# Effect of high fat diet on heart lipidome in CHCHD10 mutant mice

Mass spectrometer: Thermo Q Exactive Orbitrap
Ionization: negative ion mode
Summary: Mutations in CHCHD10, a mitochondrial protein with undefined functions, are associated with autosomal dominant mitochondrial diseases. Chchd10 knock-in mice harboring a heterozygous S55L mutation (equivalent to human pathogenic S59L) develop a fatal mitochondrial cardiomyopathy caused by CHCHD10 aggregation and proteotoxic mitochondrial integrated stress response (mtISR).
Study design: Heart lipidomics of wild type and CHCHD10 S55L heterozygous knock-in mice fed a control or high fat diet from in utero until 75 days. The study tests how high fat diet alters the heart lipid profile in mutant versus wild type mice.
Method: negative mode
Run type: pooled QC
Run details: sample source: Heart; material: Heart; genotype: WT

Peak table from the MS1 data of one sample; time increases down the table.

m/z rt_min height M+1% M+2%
822.5295 13.54 2.5e6 50 -
898.5605 13.67 4.0e6 55 17
824.5444 13.67 1.5e6 47 -
901.5434 13.71 9.8e5 - -
881.5184 13.77 6.8e6 60 22
848.5446 13.77 6.2e6 55 17
769.5024 13.78 2.0e6 49 -
908.5380 13.91 1.0e6 - -
907.5347 13.93 1.8e6 - -
771.5181 14.01 2.4e6 46 13
806.4978 14.11 2.0e6 55 17
942.5470 14.17 4.4e6 - -
745.5499 14.17 2.1e6 47 -
891.5500 14.19 2.2e6 57 -
865.5344 14.26 1.2e6 77 -
874.5599 14.27 1.1e8 54 18
943.5506 14.27 2.4e6 - -
864.5318 14.29 2.2e6 - -
832.5132 14.29 2.3e6 - -
857.5182 14.37 3.6e7 51 15
925.5058 14.40 1.3e6 46 19
824.5446 14.41 4.6e6 48 14
793.5021 14.43 1.3e6 62 -
810.5078 14.49 2.6e6 54 15
883.5337 14.56 4.8e7 52 17
951.5214 14.56 2.3e6 56 20
821.5337 14.56 1.1e6 57 -
760.4919 14.58 1.2e7 50 -
848.5445 14.59 2.4e6 53 -
762.4990 14.60 1.6e6 - -
774.5289 14.61 2.2e6 49 14
828.4798 14.64 1.0e6 - -
782.4976 14.75 1.1e6 49 -
833.5185 14.79 1.4e7 48 13
836.5463 14.79 2.2e6 55 -
901.5787 14.81 1.2e6 - -
900.5758 14.85 2.1e6 - -
800.5446 14.86 5.3e6 49 13
840.5312 14.89 1.2e6 49 44
850.5599 14.93 4.5e7 53 15
918.5472 14.93 3.0e6 55 19
859.5335 14.93 1.7e7 49 16
808.5133 14.93 1.7e6 - -
867.5499 14.93 1.5e6 50 15
876.5752 15.03 3.9e6 - -
877.5790 15.06 2.0e6 - -
786.5076 15.07 7.8e7 50 13
769.5024 15.07 3.0e6 43 12
824.5448 15.07 2.6e6 48 -
1574.0203 15.07 1.8e6 102 60
855.4985 15.12 2.1e6 - -
854.4950 15.16 4.1e6 - -
790.5013 15.16 2.2e6 53 19
733.5501 15.17 1.8e6 46 10
871.4843 15.17 1.0e6 48 -
736.4921 15.25 4.5e6 49 -
826.5602 15.37 3.0e7 54 69
894.5474 15.37 2.2e6 54 48
843.5500 15.37 1.2e6 - -
859.5337 15.45 4.1e6 55 17
760.4919 15.45 1.8e6 45 -
812.5464 15.46 1.2e6 - -
745.5024 15.49 4.3e7 45 11
813.4902 15.53 2.0e6 50 16
885.5496 15.57 4.3e6 52 17
763.5606 15.59 1.3e6 45 14
871.5339 15.62 4.8e6 52 15
718.4817 15.62 1.3e6 - -
1195.7313 15.62 1.1e6 66 28
771.5179 15.63 5.2e6 45 -
1179.7364 15.67 3.1e6 70 27
812.5231 15.69 3.7e6 50 -
712.4922 15.74 1.2e6 51 12
762.5075 15.75 1.8e7 45 -
753.5414 15.75 1.2e7 43 11
830.4961 15.79 1.3e6 - -
800.5446 15.80 2.9e6 - -
764.5141 15.80 2.1e6 - -
902.5914 15.80 1.5e6 53 19
744.4976 15.80 1.1e6 - -
773.5333 15.82 3.4e6 44 -
801.5481 15.84 1.3e6 - -
944.5630 15.85 1.3e6 60 17
774.5071 15.86 1.9e6 51 -
788.5197 15.87 3.1e6 52 -
918.5474 15.93 3.7e6 - -
841.5348 15.98 2.8e6 - -
867.5501 15.99 2.2e6 55 -
212.6426 15.99 1.7e6 - -
850.5601 16.04 5.0e8 52 15
790.5371 16.04 4.1e6 50 -
840.5318 16.05 5.3e6 - -
843.5326 16.05 1.0e6 - -
740.5463 16.06 1.6e7 44 12
919.5506 16.06 2.1e6 - -
739.5396 16.07 1.3e6 - -
842.5306 16.08 2.4e6 - -
876.5754 16.15 5.7e7 54 17
909.5495 16.20 2.6e7 55 18
738.5079 16.20 7.1e6 51 11
944.5630 16.24 1.3e6 - -
770.5126 16.27 1.7e7 51 14
812.5237 16.30 1.1e6 - -
885.5493 16.32 2.4e6 54 -
788.5223 16.32 1.3e6 53 -
750.5289 16.34 8.8e6 43 12
815.5535 16.40 2.3e6 51 16
687.5399 16.40 2.0e6 41 16
764.5554 16.40 1.3e6 42 11
737.5367 16.40 1.2e6 46 -
1450.1317 16.40 1.0e6 85 41
747.5657 16.42 7.5e7 45 11
1537.0943 16.46 3.9e6 90 42
856.5104 16.46 3.2e6 47 15
902.5915 16.46 2.1e6 69 -
834.5288 16.48 2.2e8 53 16
837.5380 16.52 8.5e6 17 -
776.5446 16.52 1.4e7 - -
782.6378 16.54 9.5e6 41 -
778.5506 16.54 1.8e6 22 -
744.4974 16.55 1.3e6 - -
777.5480 16.57 6.4e6 - -
894.5468 16.60 2.7e6 62 -
848.5431 16.60 2.2e6 57 -
206.6429 16.60 1.0e6 - -
826.5605 16.61 3.4e8 49 14
816.5320 16.61 4.5e6 46 36
766.5381 16.61 2.9e6 54 17
843.5492 16.61 1.8e6 - -
885.6655 16.68 1.0e6 - -
773.5815 16.69 4.1e6 47 -
862.5543 16.69 1.3e6 - -
221.3900 16.69 1.2e6 - -
885.5495 16.71 4.4e8 52 16
852.5756 16.74 8.7e7 53 16
953.5357 16.74 2.0e6 59 26
842.5468 16.74 1.0e6 - -
821.5353 16.76 2.1e6 - -
911.5650 16.77 7.4e6 55 19
1544.0683 16.77 3.2e6 105 -
732.4964 16.78 1.2e6 40 -
762.5077 16.80 3.4e8 48 14
1526.0212 16.80 8.8e6 99 54
1570.0820 16.80 4.6e6 100 47
830.4964 16.80 2.5e6 49 20
1552.0357 16.87 7.8e6 97 50
746.5129 16.87 2.3e6 - -
788.5235 16.89 3.0e8 50 14
1578.0532 16.89 6.1e6 80 43
1520.0687 16.89 2.9e6 80 35
856.5105 16.89 2.2e6 53 -
788.5844 16.93 1.2e6 41 -
834.5651 16.95 6.7e7 55 16
1546.0837 16.95 7.8e6 88 42
760.5145 16.95 9.6e5 - -
802.5603 16.98 2.5e8 48 13
792.5324 16.98 3.8e6 37 28
1592.1260 16.98 2.0e6 123 51
870.5480 16.98 1.8e6 58 26
1537.0476 16.98 1.3e6 99 57
1560.1220 17.00 5.0e6 103 43
721.5028 17.00 3.8e6 42 13
742.5382 17.00 2.5e6 51 -
747.5183 17.05 1.4e8 46 11
861.5494 17.05 5.3e7 51 16
810.5290 17.05 3.3e7 51 15
1505.0785 17.05 2.9e6 106 49
1573.1027 17.05 1.2e6 - -
720.4974 17.05 9.5e5 - -
1586.1366 17.07 2.8e6 97 52
1496.0426 17.07 1.8e6 93 47
819.5516 17.07 1.4e6 58 23
768.5530 17.07 1.3e6 - -
1568.0900 17.07 9.6e5 - -
828.5761 17.11 1.3e8 51 14
860.5809 17.11 8.2e6 40 -
864.5768 17.11 6.6e6 59 17
1531.0944 17.11 2.0e6 87 43
818.5475 17.11 1.3e6 - -
815.5052 17.11 1.0e6 30 -
836.5432 17.12 6.9e6 55 20
896.5634 17.14 1.8e6 49 25
814.5392 17.16 4.3e6 48 16
824.5445 17.16 2.9e6 44 -
797.5340 17.23 5.4e6 52 12
749.5807 17.25 5.3e6 46 13
688.4923 17.25 1.2e6 37 -
840.5753 17.25 9.7e5 49 15
806.4953 17.28 1.5e6 38 -
738.5080 17.30 7.9e7 44 12
836.5806 17.30 3.2e7 50 14
818.5341 17.32 2.9e6 52 -
786.5290 17.35 1.0e7 51 -
862.5961 17.35 5.9e6 57 17
1546.0835 17.35 1.5e6 93 -
1504.0364 17.37 1.6e6 83 43
904.6078 17.37 9.7e5 42 -
764.5233 17.40 1.7e8 48 13
852.5757 17.40 1.2e8 52 17
1572.0993 17.40 4.3e6 98 51
920.5635 17.40 1.7e6 47 -
776.5206 17.40 1.7e6 61 14
792.5478 17.40 1.6e6 66 -
842.5478 17.40 1.5e6 51 36
869.5661 17.40 1.1e6 41 -
911.5653 17.42 6.5e6 52 18
1530.0502 17.42 2.4e6 112 63
832.5113 17.42 1.8e6 73 -
797.6042 17.47 1.1e7 45 13
761.5819 17.47 2.1e6 54 12
848.5446 17.47 2.0e6 69 -
887.5651 17.49 5.3e7 50 15
878.5915 17.49 1.2e7 50 17
791.5386 17.49 3.6e6 - -
810.5653 17.52 3.6e7 53 15
855.5914 17.52 4.9e6 34 7
1223.7624 17.52 3.2e6 75 31
840.5760 17.59 8.0e6 46 13
1207.7680 17.59 7.7e6 69 28
899.5653 17.61 4.9e6 55 17
866.5918 17.61 1.1e6 46 -
714.5079 17.64 3.1e7 44 11
1462.0269 17.67 2.3e6 82 43
814.5008 17.69 4.2e6 56 14
746.4430 17.69 2.6e6 57 -
809.5077 17.69 1.1e6 - -
746.5132 17.72 5.0e8 49 13
1494.0319 17.72 2.1e7 99 47
776.5220 17.72 1.2e7 44 14
580.4946 17.72 3.1e6 37 -
1584.0618 17.72 1.5e6 93 65
836.5445 17.74 3.7e7 52 17
740.5243 17.74 2.9e7 48 12
1488.0419 17.74 2.7e6 82 52
1520.0472 17.76 1.2e7 91 52
812.5445 17.79 1.2e7 49 14
918.5864 17.79 2.5e6 74 22
1514.0565 17.79 1.1e6 89 -
772.5284 17.82 2.3e8 51 15
1546.0628 17.82 4.2e6 109 52
840.5158 17.82 2.4e6 54 -
812.5814 17.84 7.5e6 54 16
786.5650 17.84 7.3e6 52 -
952.5903 17.84 1.3e6 65 -
838.5964 17.87 6.9e6 53 13
816.5777 17.87 4.1e6 47 -
761.5334 17.87 3.0e6 39 12
1580.1038 17.89 2.1e6 100 -
854.5919 17.92 2.0e7 52 15
904.6069 17.92 3.0e6 64 18
878.6619 17.92 2.0e6 - -
913.5812 17.94 4.6e6 60 20
878.6818 17.94 3.4e6 56 -
895.5808 17.94 2.4e6 57 22
878.5918 17.97 6.2e8 55 17
946.5791 17.97 4.7e6 58 18
818.5692 17.97 4.5e6 56 21
1582.1151 17.97 1.5e6 60 42
219.6503 17.97 1.5e6 - -
799.5484 17.97 1.3e6 58 11
887.5647 17.99 1.3e7 53 17
868.5636 17.99 6.2e6 57 41
1598.1138 17.99 2.6e6 91 -
764.5234 18.00 5.8e7 50 13
798.5434 18.00 1.2e6 - -
922.5803 18.03 1.4e6 57 -
790.5390 18.09 7.9e7 52 15
709.5518 18.09 1.6e7 43 10
708.5453 18.09 1.1e6 - -
858.5271 18.11 1.1e6 60 -
788.5809 18.14 3.9e6 48 -
767.5386 18.14 2.3e6 - -
836.5808 18.16 1.1e7 51 -
1556.1050 18.16 1.5e6 110 69
814.5965 18.16 1.4e6 43 -
722.5131 18.19 1.1e8 46 11
752.5232 18.19 5.6e6 44 12
838.5594 18.21 1.4e7 50 14
1456.0740 18.21 2.3e6 88 45
846.5475 18.21 1.7e6 41 -
866.5919 18.21 1.1e6 53 13
778.5605 18.24 1.5e8 47 12
1482.0893 18.24 4.2e6 94 52
760.5287 18.24 3.4e6 49 19
1512.1195 18.24 2.5e6 76 29
768.5306 18.24 1.6e6 49 39
748.5285 18.26 7.5e7 49 13
1538.1357 18.26 6.3e6 92 52
863.5647 18.26 3.1e6 55 17
718.5393 18.26 1.3e6 45 19
862.5592 18.26 9.7e5 - -
1508.1045 18.29 3.4e6 101 38
872.5623 18.29 2.5e6 64 20
795.5498 18.29 2.3e6 68 31
592.5286 18.29 2.2e6 33 -
804.5762 18.31 4.0e8 48 14
1564.1521 18.31 1.2e7 97 53
744.5537 18.31 3.6e6 54 -
1535.1823 18.31 2.2e6 92 47
565.5094 18.31 2.0e6 46 38
821.5656 18.31 1.9e6 47 -
1279.0673 18.31 1.6e6 85 35
643.5261 18.31 1.5e6 36 -
201.1465 18.31 9.5e5 - -
575.5383 18.34 4.7e7 38 8
775.5974 18.34 3.7e7 45 11
774.5445 18.34 9.2e6 50 -
574.5322 18.34 2.9e6 - -
1588.1479 18.34 1.5e6 86 -
529.5322 18.34 1.2e6 34 -
1590.1647 18.36 2.3e6 57 34
553.4948 18.36 1.9e6 35 -
1558.1192 18.36 1.2e6 78 50
844.5631 18.39 4.4e6 55 46
794.5753 18.39 2.8e6 45 15
1585.1972 18.39 1.2e6 134 89
854.5917 18.41 4.4e8 52 15
213.6506 18.41 1.1e6 - -
880.6068 18.44 3.9e7 55 17
922.5796 18.44 3.1e6 49 -
871.5811 18.44 1.8e6 33 -
839.6003 18.44 1.4e6 - -
1321.0776 18.46 1.6e6 89 -
816.5545 18.49 8.0e6 49 16
1550.1149 18.49 4.3e6 100 53
889.5806 18.49 1.9e6 42 -
977.6240 18.49 1.4e6 - -
698.5130 18.51 9.8e6 47 -
801.6124 18.51 8.9e6 43 13
1547.1523 18.54 1.4e6 87 -
790.5395 18.56 9.8e8 49 14
1582.0841 18.56 4.8e7 101 56
760.5290 18.56 7.7e6 46 21
1490.0592 18.56 9.9e5 102 62
858.5262 18.59 4.9e6 47 17
751.5445 18.59 1.6e6 27 -
700.5191 18.59 1.1e6 - -
1580.0844 18.59 9.5e5 122 -
788.5454 18.61 1.9e7 49 -
724.5292 18.61 6.5e6 39 12
1576.1311 18.66 1.5e7 107 59
775.5494 18.66 1.3e7 49 14
862.5962 18.66 6.8e6 54 -
838.5965 18.66 2.7e6 61 -
830.5919 18.68 2.8e8 51 14
820.5627 18.68 2.9e6 61 41
736.5301 18.71 1.2e6 - -
770.5689 18.74 2.0e6 53 20
892.6076 18.74 6.9e6 54 17
898.5794 18.74 3.4e6 48 14
1534.1210 18.74 2.4e6 82 48
847.5818 18.74 1.8e6 55 15
1540.0733 18.74 1.2e6 92 -
748.5288 18.77 6.7e7 50 14
778.5370 18.77 1.9e6 69 -
690.5081 18.80 2.7e6 38 9
1261.8144 18.80 1.3e6 66 29
816.5164 18.80 1.1e6 67 -
774.5442 18.82 1.3e7 - -
716.5237 18.85 2.1e7 41 10
906.6231 18.85 8.5e6 57 21
1251.7937 18.85 2.8e6 68 29
868.6064 18.85 1.1e6 48 -
1552.1310 18.87 1.7e6 101 49
801.5657 18.87 1.4e6 62 16
1516.0739 18.87 1.2e6 90 61
1484.0696 18.90 1.4e6 79 46
834.5273 18.92 4.7e6 55 17
1235.7995 18.92 4.3e6 79 34
766.4658 18.92 3.6e6 52 -
766.5966 18.92 2.9e6 52 -
1558.0829 18.92 2.6e6 90 -
864.6120 18.92 2.5e6 56 24
840.6111 18.92 2.0e6 51 19
820.5867 18.92 1.5e6 - -
766.6334 18.92 1.4e6 44 -
829.5342 18.92 9.9e5 37 -
766.5394 18.95 6.7e8 48 13
880.6071 18.95 1.1e8 54 17
1534.0843 18.95 3.2e7 93 47
736.5303 18.95 1.5e6 62 -
870.5773 18.95 1.3e6 51 42
792.5534 18.97 3.0e7 47 13
1560.0944 18.97 2.9e6 80 41
1578.1461 19.00 3.2e6 112 45
948.5939 19.00 1.0e6 62 -
856.6072 19.04 4.7e7 52 16
762.5697 19.04 3.0e6 39 -
788.5806 19.07 9.2e6 39 7
818.5925 19.07 7.7e6 47 17
1233.7343 19.07 7.3e6 77 27
838.5963 19.07 3.6e6 51 -
924.5950 19.07 1.0e6 56 -
789.6132 19.10 7.3e6 45 14
868.6071 19.12 5.8e6 51 14
1510.0840 19.15 1.2e6 93 54
742.5398 19.17 1.2e8 46 12
800.5596 19.17 8.9e6 50 17
810.5268 19.17 2.1e6 40 13
1486.0830 19.17 1.3e6 111 45
